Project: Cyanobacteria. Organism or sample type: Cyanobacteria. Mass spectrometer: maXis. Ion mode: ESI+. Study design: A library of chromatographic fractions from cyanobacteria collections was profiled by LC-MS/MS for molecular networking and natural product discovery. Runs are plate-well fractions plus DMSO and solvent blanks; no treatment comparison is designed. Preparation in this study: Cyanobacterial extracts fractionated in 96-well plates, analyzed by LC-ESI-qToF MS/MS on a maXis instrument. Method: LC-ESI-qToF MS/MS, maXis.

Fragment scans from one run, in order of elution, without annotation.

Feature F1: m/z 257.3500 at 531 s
93.0678 77
97.0644 49
103.0746 100
107.0829 47
121.1028 52
123.1170 42
139.1096 54
143.0849 50
159.1362 59
167.1398 42
181.1124 46
190.1699 50
194.1253 48
201.1776 74
207.1769 43
216.2065 46
222.1365 44
223.2441 47
232.0586 51
239.2337 43
249.9604 53
255.2514 45

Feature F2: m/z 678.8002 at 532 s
341.2687 13
342.2714 3
363.2520 24
364.2523 4
366.2599 3
376.2805 8
413.3488 4
451.3234 3
591.4592 100
592.4625 41
593.4643 11
604.4910 37
605.4917 16
606.4958 3

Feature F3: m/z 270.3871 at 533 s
106.0336 100
171.0868 76
213.1247 86
248.9893 92
268.7422 92

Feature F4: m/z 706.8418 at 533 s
142.1200 16
217.1465 16
291.2282 31
319.2566 21
363.2444 38
369.3117 22
373.1994 14
376.2849 15
391.2295 15
391.2805 38
431.1648 24
461.1838 14
500.3941 23
619.4881 87
620.4910 100
621.4919 36
632.5237 33
633.5266 21
648.4874 17
673.4392 16
703.4006 15
704.5479 14

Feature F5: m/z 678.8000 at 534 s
160.0979 3
285.2503 5
331.2165 3
341.2682 14
342.2689 5
363.2498 13
364.2533 8
365.2727 3
376.2859 6
392.3149 5
446.3511 4
591.3508 5
591.4564 100
591.7429 3
592.4591 48
593.4720 9
604.4901 41
605.4940 5
606.4980 4
619.4564 5
675.3881 3
676.5146 5

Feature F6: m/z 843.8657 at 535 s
145.1054 15
149.0898 13
180.1413 14
184.0767 26
254.2854 16
285.2393 13
339.3014 14
353.2670 15
369.2043 13
373.2222 14
379.2810 23
402.1437 14
436.2575 13
535.8928 15
578.5161 14
617.5092 100
618.5089 31
704.4349 15
719.9035 18
773.1379 15
787.9478 13
840.4953 22

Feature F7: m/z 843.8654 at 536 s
226.9520 14
279.2250 20
311.9351 15
313.2698 22
362.9236 14
379.2792 62
380.2897 20
479.8063 14
505.8180 15
533.2374 14
580.3738 15
617.5094 100
618.5124 60
619.5164 24
706.5503 14
721.5104 19
774.7975 15
789.6121 14
813.4811 14
839.4775 23
840.4924 25
841.4742 20

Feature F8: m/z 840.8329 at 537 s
184.0750 23
230.9954 26
231.1705 26
249.0072 25
257.2477 24
260.9247 24
269.1952 22
309.0739 28
335.2518 22
353.2676 46
379.2843 29
380.2936 24
391.2050 21
514.8488 22
566.8867 46
571.4155 23
583.2534 27
585.2641 22
609.7238 22
617.5098 100
618.5169 87
834.0696 25

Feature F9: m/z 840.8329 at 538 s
176.1069 14
230.9889 20
231.9971 13
318.3036 13
329.1839 16
336.9005 14
353.2636 22
362.9280 20
379.2815 20
380.3011 17
417.1322 16
447.2011 15
523.7634 13
550.4021 14
583.2526 21
605.3337 16
617.5107 100
618.5107 49
634.8782 13
660.5400 13
837.5842 23
838.5664 15

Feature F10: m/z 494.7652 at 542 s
170.8599 52
171.1331 52
199.0768 52
226.9528 92
232.9587 56
234.1642 85
270.3355 100
271.3114 54
280.1299 65
287.1911 64
288.9232 79
311.2568 52
323.2000 60
325.2387 54
347.2487 58
374.2522 55
414.2798 52
421.2713 54
424.9058 55
463.2314 61
492.2931 92
492.5248 54

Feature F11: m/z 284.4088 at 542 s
96.9875 36
106.9100 46
109.1053 36
122.1095 40
124.1209 50
125.0960 39
129.0903 38
139.1134 58
147.1182 34
149.1289 38
177.1568 35
183.0664 37
191.1225 51
197.0604 38
202.2450 34
207.7693 42
210.1856 38
244.9790 41
247.2359 100
265.2575 41
266.2581 58
282.7838 46

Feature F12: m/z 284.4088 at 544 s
97.1012 26
101.0565 22
102.0899 66
107.0849 22
111.1211 37
112.0839 22
127.1093 24
137.1302 25
143.1046 22
149.1334 100
150.1336 24
163.1509 36
167.1392 37
168.1526 33
191.1780 24
192.1802 24
207.0838 27
213.1907 22
224.1150 35
227.1458 27
247.2456 44
265.2541 65

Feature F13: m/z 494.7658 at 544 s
120.9556 70
121.0607 60
142.9367 76
192.1128 78
235.1252 71
257.2473 73
270.3160 46
275.1555 62
288.9132 100
289.1333 68
290.9667 71
341.2715 59
347.1747 75
357.2312 56
362.9185 46
377.1911 71
411.1992 68
427.3209 59
437.3000 67
446.9735 71
478.1725 59

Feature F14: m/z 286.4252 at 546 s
95.0843 27
111.1190 24
119.0808 18
126.0883 26
141.0894 22
149.1380 24
151.1446 19
167.1374 18
178.1698 19
179.1779 20
187.1326 27
207.1706 41
209.0792 18
220.9369 22
224.9857 27
226.0196 21
253.2105 25
257.1516 25
261.8991 18
284.2412 19
284.2941 100

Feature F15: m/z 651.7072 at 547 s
144.1022 17
153.8577 8
157.9123 10
162.1117 14
200.9456 10
211.0522 7
226.9513 9
236.1457 100
285.2467 14
309.0494 8
333.1383 8
351.1389 9
378.2010 8
428.3350 16
430.9160 12
446.3458 100
447.2335 14
471.0032 10
479.3705 9
495.4247 8
515.3411 9
566.7919 7

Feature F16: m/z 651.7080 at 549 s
162.1124 5
166.8937 6
207.1079 5
218.1328 5
227.0626 5
235.1513 7
236.1504 23
253.1001 5
279.1158 7
280.1374 5
285.2409 8
289.2087 6
292.1943 5
389.2325 5
428.3354 22
429.0971 5
430.9127 8
446.3484 100
465.2393 5
471.5268 5
648.4397 6
649.4429 6

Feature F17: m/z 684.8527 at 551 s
94.9137 15
95.0864 14
153.0616 11
218.1383 12
225.0696 12
236.1463 63
338.8429 12
344.2275 11
428.2312 12
428.3343 19
429.3404 17
431.2094 12
446.3464 100
446.8817 12
447.3499 34
448.3514 13
456.3606 26
474.3770 100
475.3806 13
476.3765 14
681.5287 18
682.5617 17

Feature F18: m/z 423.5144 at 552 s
159.0395 100
186.0782 86
226.9543 59
256.0523 93
275.1535 61
288.9155 51
341.1986 68
381.3033 81
385.1790 51
405.4059 64
415.7843 63
421.2986 73
421.8111 86

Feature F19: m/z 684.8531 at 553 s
100.1186 14
144.0965 14
175.9538 17
226.9541 14
236.1486 63
237.1536 14
243.1761 16
289.1369 15
305.1506 14
364.2270 14
386.2497 15
428.3369 42
446.3465 100
447.3437 33
448.3559 14
456.8511 15
472.3596 18
474.3760 87
475.3855 21
477.3899 15
681.4235 17
682.5676 29

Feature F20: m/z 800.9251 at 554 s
132.1008 54
158.9619 48
161.0965 47
173.0076 45
184.0727 100
277.2140 53
281.2039 46
307.1218 48
341.1916 48
367.2225 53
391.1385 62
409.1933 48
433.3073 47
441.3092 55
465.2776 50
494.5594 60
522.3080 54
522.5854 52
559.5252 48
609.0416 48
729.9218 51
797.0027 51

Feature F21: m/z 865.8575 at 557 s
158.9922 22
159.9874 20
174.9554 20
213.0434 17
224.9478 16
226.9517 19
231.0017 20
270.9749 20
288.9145 18
315.1987 17
321.0904 19
323.0545 16
327.2814 17
328.2361 16
331.0396 18
365.2010 18
577.5071 16
580.3321 16
583.2509 100
584.2573 19
591.8744 16
609.2669 61

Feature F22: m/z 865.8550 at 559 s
186.0786 50
226.9498 80
275.1178 41
314.2773 44
328.2468 41
329.0347 57
389.3897 47
462.1544 42
479.2496 81
496.5667 41
539.3583 41
574.3077 60
583.2498 94
584.2719 61
585.2588 59
593.0222 53
609.2679 100
610.2656 58
638.4911 45
701.6022 53
702.6410 43
762.1123 48

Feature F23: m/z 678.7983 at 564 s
135.0091 26
184.0758 48
200.9489 44
236.1423 43
270.9781 28
319.1500 24
337.1900 25
341.2649 34
354.3050 28
363.1731 25
363.2489 41
366.2626 25
397.3420 34
435.1447 29
446.3541 45
447.3582 24
454.3540 42
534.5398 38
591.4565 87
592.4587 100
604.4941 75
635.4427 25

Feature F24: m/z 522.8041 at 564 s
182.8921 67
184.8862 69
216.1888 95
219.2069 71
270.3124 90
278.1826 71
282.0558 72
290.7539 81
294.3139 93
320.8548 64
324.1569 90
369.2505 69
385.2425 81
386.8572 86
425.3052 83
428.9530 100
431.1689 64
440.2653 86
456.8204 67
480.2624 93
484.2942 81
509.4820 66

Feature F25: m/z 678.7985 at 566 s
144.0957 29
158.9646 29
184.0665 28
226.9547 34
293.8668 31
341.2604 27
345.2285 28
363.2434 27
376.2755 40
433.2745 27
446.3583 41
447.9811 27
464.3385 32
477.3129 28
591.4631 100
592.4610 57
604.4879 40
605.4981 36
674.5239 35
675.4557 49
676.4608 41
677.2864 33

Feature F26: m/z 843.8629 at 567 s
226.9539 29
244.0685 14
294.9393 18
295.2025 13
353.2641 32
362.9232 15
379.2801 48
425.3591 15
430.9109 20
458.2065 15
617.5130 100
618.5117 29
619.5238 24
636.8789 15
682.6320 18
826.6414 14
839.6378 19
840.4879 24
840.5412 16
840.5570 22
841.4991 33
842.1029 14

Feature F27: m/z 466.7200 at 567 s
111.0420 61
113.9546 63
130.0001 61
157.1885 63
228.1167 88
262.9126 66
265.9607 75
309.3409 93
333.2194 76
343.0916 63
402.3401 63
409.2425 81
428.4138 91
449.8411 100
450.3983 80
464.3092 83
464.5163 83

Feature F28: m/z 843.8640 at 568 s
213.9825 14
226.9489 26
299.2054 12
313.2694 14
353.2664 26
379.2844 19
380.2788 12
466.5389 13
488.7887 14
494.5624 20
507.3311 12
586.4310 12
605.2959 13
617.5114 100
618.5165 38
619.5058 32
679.5204 13
736.7338 12
785.2695 14
840.4959 27
840.5874 18
841.5001 35

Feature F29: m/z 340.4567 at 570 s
133.0831 71
139.1161 69
183.1128 64
204.9942 100
205.1880 68
266.2784 68
268.1716 98
298.9783 64
301.2011 75
322.3073 71
338.3429 80

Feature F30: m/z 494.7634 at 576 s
90.9795 47
214.0582 37
235.1239 69
242.2817 100
243.2854 35
253.1445 53
263.1611 48
289.9165 43
291.1171 38
321.1082 38
341.7803 35
347.2539 36
351.6880 37
358.9760 38
424.0054 45
430.9046 37
440.7372 42
454.7580 37
465.3211 40
481.2818 38
491.3244 43
492.5397 58

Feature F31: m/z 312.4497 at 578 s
113.0598 61
131.0822 68
137.1028 100
203.1779 68
235.1485 74
252.2021 61

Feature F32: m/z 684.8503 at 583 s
162.1106 19
200.1238 12
215.1082 15
236.1503 47
238.1594 12
263.2519 12
288.9153 11
293.1416 11
375.2638 11
428.3338 18
430.9070 20
444.3468 14
446.3480 100
447.3484 17
448.3562 19
456.3665 26
457.3837 15
474.3813 23
475.3761 17
476.3982 13
606.3608 13
682.5645 31

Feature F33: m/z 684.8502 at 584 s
144.1014 7
158.9954 8
159.0631 7
162.1088 14
200.9553 7
236.1502 29
314.2856 8
326.9480 7
428.3385 12
429.3407 10
446.3475 100
447.3528 19
448.3650 9
456.3642 12
472.3625 11
473.3656 15
474.3811 30
475.3748 22
476.3878 8
621.4135 10
636.1428 7
682.5784 18

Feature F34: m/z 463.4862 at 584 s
184.8896 76
215.1055 76
219.0929 72
242.2849 67
243.2845 87
281.1253 67
292.1106 89
293.8613 65
321.1951 76
321.2486 100
339.7724 78
385.1738 69
391.8887 96
393.1266 76
418.1192 65
420.4662 78
443.3329 65

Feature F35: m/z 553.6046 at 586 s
126.9508 56
216.9271 53
219.1248 59
220.9431 44
298.3083 47
303.2779 53
330.2658 53
336.9240 44
345.8728 52
380.3262 62
388.3859 71
416.8619 48
438.2267 47
441.2896 48
470.8885 49
481.8022 47
544.2922 64
548.3851 49
550.1452 48
550.7922 54
551.3450 49
551.8890 100

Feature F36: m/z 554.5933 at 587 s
166.0851 54
226.9516 61
239.2398 63
254.1393 53
262.1194 44
277.1483 48
333.1794 51
364.2094 55
418.2359 46
499.8271 52
510.7185 49
518.8586 45
524.8407 45
526.5927 44
543.3745 82
543.8415 53
544.3596 57
551.3553 48
551.3870 75
551.6234 100
552.3507 68
552.4025 46

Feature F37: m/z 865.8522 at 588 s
184.0740 23
226.9509 22
252.8798 21
263.1275 23
268.9705 30
271.9859 21
299.1173 23
327.0021 24
373.8664 22
385.0724 29
420.8785 25
430.9065 30
434.9018 24
502.8720 21
583.2478 100
584.2537 54
591.8430 23
609.2647 73
661.8737 21
684.5800 24
726.8111 25
728.7920 26

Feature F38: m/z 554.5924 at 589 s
133.0860 51
226.9518 100
239.0898 49
251.1298 50
254.1391 68
282.3211 51
284.9082 42
299.2206 53
372.1908 48
480.5202 48
483.8411 43
487.3094 46
543.8906 48
551.3016 34
551.3450 34
551.6310 37
551.8262 39
551.8837 51
552.3531 51

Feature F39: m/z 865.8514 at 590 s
174.9510 19
226.9475 23
238.9085 21
289.1020 19
301.2101 30
329.0251 19
337.1990 17
366.8969 18
388.8617 16
482.3542 17
488.2898 16
495.5675 22
577.5292 27
583.2518 100
584.2531 48
585.3116 16
609.2660 50
660.7891 24
728.7646 18
732.5521 17
750.5037 17
827.4913 16

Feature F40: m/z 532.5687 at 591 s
173.1542 40
190.9483 38
226.9451 47
233.1280 38
235.1345 38
243.9431 52
256.0863 39
293.1425 37
314.2509 47
339.1432 86
362.9250 39
364.2644 38
395.2245 37
403.7242 38
424.8237 48
454.7607 54
491.9997 41
521.8661 38
522.3799 72
522.8303 60
529.8847 100
530.3846 89

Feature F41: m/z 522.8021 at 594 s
141.0531 42
222.1615 35
236.1334 32
250.8876 38
270.3142 91
271.3207 43
315.1302 39
320.8597 46
321.8739 73
322.8636 46
340.0668 49
351.3248 43
352.9566 37
369.8881 31
442.1618 34
488.0313 38
513.3511 43
517.0321 32
519.8367 39
520.2087 34
520.5748 100
521.2804 32

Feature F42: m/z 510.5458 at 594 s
133.0807 19
177.1109 23
184.8848 22
242.9520 18
254.2810 19
287.0996 22
298.8600 23
306.2426 19
354.8846 23
373.2059 18
388.2310 20
402.3463 22
418.7472 24
457.2299 19
467.5031 24
490.5270 20
499.3495 43
499.8657 25
507.2513 26
507.3243 39
507.8654 20
508.5795 100

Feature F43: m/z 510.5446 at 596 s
121.0732 9
146.0167 9
168.0670 11
193.0914 9
211.0893 10
226.9443 17
276.1544 10
292.2277 10
308.8990 9
367.1500 10
371.1683 13
373.7182 10
374.7229 10
375.9526 10
410.4866 9
417.2388 11
506.4013 11
507.2793 9
507.3307 22
507.7993 10
507.8576 25
508.5818 100

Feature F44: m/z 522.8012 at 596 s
164.1534 52
166.0942 34
185.8849 36
235.1230 39
252.8735 25
257.1581 43
272.1972 40
297.2220 39
308.8850 42
321.8568 36
362.7594 36
369.2577 34
388.8500 39
455.3098 34
480.5182 39
519.3459 30
520.3870 62
520.5836 100
521.2452 34

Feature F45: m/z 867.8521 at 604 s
144.1047 6
228.9766 5
271.9815 5
289.0026 5
320.8551 5
329.0450 5
336.9385 5
349.9370 5
352.9025 6
555.4359 5
583.2521 16
584.2648 7
609.2690 7
610.2744 5
644.5168 5
647.0856 5
660.8196 5
728.8032 5
863.5491 6
865.5070 100
865.6217 46
865.7433 6

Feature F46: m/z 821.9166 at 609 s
158.9616 34
226.9508 51
280.1745 23
313.2737 58
339.2895 33
340.3164 29
353.2244 23
422.9954 25
430.9117 36
443.8818 23
472.8953 23
495.5629 33
507.4069 22
539.2905 100
566.8878 23
577.5202 56
578.5240 24
788.0259 22
791.5042 23
817.4986 44
818.5195 62
819.5086 31

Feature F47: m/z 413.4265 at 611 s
111.0788 29
184.8937 28
233.7617 29
243.2851 25
246.0584 30
258.2896 36
289.9164 28
301.1395 57
302.1453 31
344.1649 31
347.2468 25
349.1888 27
349.7915 22
352.4276 42
352.9807 25
371.1592 18
396.4110 32
410.4716 100
411.3146 24
411.3559 34
411.4748 78

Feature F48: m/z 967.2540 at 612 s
135.1102 4
158.9618 5
226.9496 11
235.0900 4
305.1411 5
362.9308 4
437.1861 5
466.5377 4
492.2849 5
494.5650 100
495.3010 35
495.5709 52
496.3033 14
496.5659 14
497.3054 6
498.2916 6
791.8276 5
804.5497 5
831.7897 4
897.4785 5
907.2181 5
965.4706 5

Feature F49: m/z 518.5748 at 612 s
128.9485 16
158.9664 17
194.1301 18
226.9604 18
242.2867 18
249.0650 16
249.0923 20
268.2986 16
270.2513 17
270.3143 19
305.1309 46
306.3346 16
361.1913 98
382.3933 20
418.2647 16
441.2856 17
458.3646 16
473.3165 100
474.3260 47
481.8026 17
515.3542 20
516.3585 17

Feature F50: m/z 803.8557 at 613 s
189.0160 4
226.9498 7
301.1404 12
411.4799 5
413.1694 4
413.2635 100
414.2645 30
415.2667 5
416.2635 6
494.5761 5
536.8010 4
800.6021 5
800.6388 5
801.6057 6
801.6600 4

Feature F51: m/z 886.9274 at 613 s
158.9659 7
226.9483 9
227.9511 5
237.0184 4
241.1444 5
301.1386 5
313.2788 5
376.6935 5
377.1876 5
413.2613 10
480.9672 6
494.5629 100
495.2984 48
495.3674 6
495.5665 55
496.2984 15
496.5731 15
577.3638 5
661.4627 8
726.5297 5
769.5646 5
770.8708 5

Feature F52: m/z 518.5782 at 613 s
157.0774 45
195.0955 43
207.1298 100
216.9197 40
222.1574 42
223.0317 49
268.8195 41
270.3191 42
316.7151 46
317.1083 67
346.7564 44
352.9235 59
361.1873 98
362.1984 52
383.8761 41
385.1755 41
417.2555 43
471.3322 61
473.3234 80
474.3218 84
515.3527 47
516.3917 41

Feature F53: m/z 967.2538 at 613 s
226.9507 16
235.1350 10
294.9346 9
361.1955 9
377.2769 13
413.2678 18
430.9371 10
446.8990 9
494.5630 100
495.2921 13
495.5654 14
496.5864 20
497.1519 9
514.1050 9
524.8354 9
631.0771 9
667.0518 9
696.8566 11
729.4719 11
900.4731 9
912.0104 9
938.6037 11

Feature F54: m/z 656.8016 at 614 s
144.0969 21
151.0926 11
158.9634 18
162.0440 14
226.9523 16
236.1473 66
237.1453 20
264.1270 13
285.2385 13
329.2525 13
333.1563 13
356.1306 13
428.3415 19
429.3300 16
446.3456 100
447.3482 25
448.3352 18
451.3539 14
454.9697 11
541.1156 15
569.3643 12
590.8049 13

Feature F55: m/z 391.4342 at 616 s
109.1018 48
133.1005 49
149.0229 100
150.0259 44
167.0325 68
184.8833 48
191.1168 44
223.1331 65
226.9451 38
227.1729 47
252.8727 69
279.1566 93
280.1602 41
319.2705 43
324.2533 47
353.1895 40
389.1345 40
389.1781 70
389.2657 55

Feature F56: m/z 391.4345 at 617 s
87.1107 38
109.0994 46
141.1601 37
149.0193 59
150.8682 46
167.0330 100
194.0857 44
204.0802 40
241.1204 41
255.0951 38
260.9539 50
279.1535 45
285.1689 43
309.9498 35
318.1235 50
319.2141 40
327.2130 36
349.2659 37
358.6974 54
372.2394 43
389.1075 85
389.2365 54

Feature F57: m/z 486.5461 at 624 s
182.9691 98
200.8548 72
200.9451 70
213.1528 84
220.2206 77
226.9456 60
249.8680 61
280.8866 74
281.9414 74
298.3036 79
323.7230 82
345.2354 74
352.8938 70
355.2723 68
355.3353 100
356.2549 63
362.7177 72
374.2259 74
408.3285 65
446.9919 61
484.3730 89

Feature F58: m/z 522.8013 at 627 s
184.8878 48
186.8846 43
202.0975 43
227.1967 48
245.8580 45
256.2686 50
261.2202 60
263.1211 54
270.3137 74
272.9791 43
300.2001 48
320.8639 65
321.8567 44
341.0701 43
361.1995 49
378.3330 50
388.8542 97
480.5103 60
506.5400 45
517.6849 47
520.3811 47
520.5811 100

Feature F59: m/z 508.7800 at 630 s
160.9163 38
191.0285 48
207.0955 38
225.1646 49
226.9628 42
237.2207 49
240.2553 45
252.8777 40
256.2654 43
260.8857 42
268.1382 40
270.3192 46
306.8953 40
344.1048 43
371.1566 51
373.7026 43
455.8319 46
467.2759 42
492.4248 46
506.2533 41
506.4503 40
506.5747 100

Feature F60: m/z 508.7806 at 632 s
45.9524 37
158.9590 29
226.9553 28
256.2545 51
256.2873 29
284.2914 34
305.1608 40
306.8874 100
347.7945 29
371.1715 69
376.8786 34
388.1098 47
426.1584 36
437.2426 34
439.1421 34
440.1660 31
442.8695 40
453.7749 34
491.4445 38
493.5200 33
505.4293 31
506.5228 40
